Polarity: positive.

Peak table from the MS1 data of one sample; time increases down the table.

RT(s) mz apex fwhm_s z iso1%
663 115.967 1.9e1 8 - -
664 278.226 4.1e1 2 - -
664 128.953 3.1e1 20 - -
666 368.155 2.2e1 4 - -
666 499.325 1.9e1 7 - -
666 263.243 2.6e1 3 - -
666 115.964 2.2e1 9 - -
667 302.977 2.6e1 4 - -
667 661.389 2.4e1 5 - -
667 467.126 4.6e1 4 - -
668 307.192 3.2e1 5 - -
668 281.090 2.9e1 3 - -
668 229.046 2.3e1 5 - -
668 648.166 1.8e1 4 - -
668 259.209 4.6e1 5 - -
668 139.992 3.9e1 23 - -
668 469.124 3.3e1 7 - -
668 563.174 2.9e1 5 - -
668 241.201 2.6e1 6 - -
668 731.195 2.5e1 3 - -
668 507.276 2.1e1 6 - -
668 812.797 1.7e1 3 2 76
669 1031.491 7.4e1 5 1 77
669 1063.425 6.5e1 5 1 71
669 991.497 5.7e1 5 - -
669 533.212 4.4e1 5 - -
669 532.211 3.2e1 5 2 42
669 733.202 2.0e1 4 - -
669 559.677 1.7e1 5 - -
669 559.176 7.9e1 7 1 55
669 1062.437 4.2e1 5 - -
669 494.327 3.9e1 15 - -
669 469.132 3.7e1 7 - -
669 600.180 3.0e1 5 - -
669 247.058 2.3e1 5 - -
670 461.182 3.0e1 5 - -
670 1012.505 2.0e1 3 - -
670 811.811 1.9e1 4 - -
671 139.988 2.4e1 4 - -
672 184.986 2.9e1 5 - -
673 460.281 2.1e1 5 - -
673 241.885 1.7e1 8 - -
673 500.275 6.1e1 3 1 27
673 410.195 2.3e1 2 - -
674 481.294 2.8e1 6 - -
674 392.189 2.2e1 6 - -
674 500.280 6.4e1 4 - -
674 955.582 4.6e1 4 - -
674 535.218 2.4e1 6 - -
675 997.632 7.6e1 4 1 55
675 534.216 3.6e1 4 - -
675 471.169 3.0e1 3 - -
675 289.134 2.0e1 6 - -
675 642.232 1.7e1 5 - -
676 335.170 2.7e1 6 - -
676 1061.663 5.2e1 5 1 53
676 807.964 2.2e1 3 - -
676 674.215 1.7e1 4 - -
677 412.211 8.4e1 7 - -
677 548.303 6.8e1 4 - -
677 240.100 5.7e1 5 - -
677 619.258 4.5e1 6 - -
677 548.797 3.4e1 4 1 50
677 502.336 2.7e1 5 - -
677 806.966 2.4e1 5 - -
677 337.170 2.4e1 7 - -
677 558.291 1.9e1 4 - -
677 807.979 1.7e1 5 - -
677 547.295 6.3e1 3 2 45
677 502.328 3.9e1 6 - -
677 546.795 3.6e1 6 - -
677 278.623 3.0e1 5 - -
677 289.629 2.2e1 6 - -
678 287.630 4.9e1 6 2 42
678 1120.598 4.2e1 5 1 88
678 1152.532 2.7e1 5 - -
678 1151.544 2.4e1 4 - -
678 287.127 2.2e1 5 - -
678 535.225 3.2e1 6 - -
678 623.247 2.7e1 5 - -
679 596.306 7.4e1 5 1 42
679 636.218 5.6e1 8 - -
679 582.279 3.0e1 5 - -
679 1213.466 1.9e1 4 - -
679 596.315 7.0e1 5 1 45
679 639.211 3.3e1 5 - -
679 563.281 2.3e1 5 - -
680 1147.530 3.1e1 4 - -
681 139.991 3.0e1 10 - -
681 184.984 2.8e1 5 - -
681 279.234 2.2e1 4 - -
681 569.245 3.7e1 7 1 41
682 532.354 6.2e1 7 - -
682 560.378 5.9e1 5 - -
682 511.263 3.8e1 4 1 37
682 1051.625 7.0e1 5 1 61
682 560.387 5.7e1 5 1 34
682 568.240 5.6e1 3 - -
682 355.282 4.9e1 6 - -
682 543.279 3.8e1 3 2 45
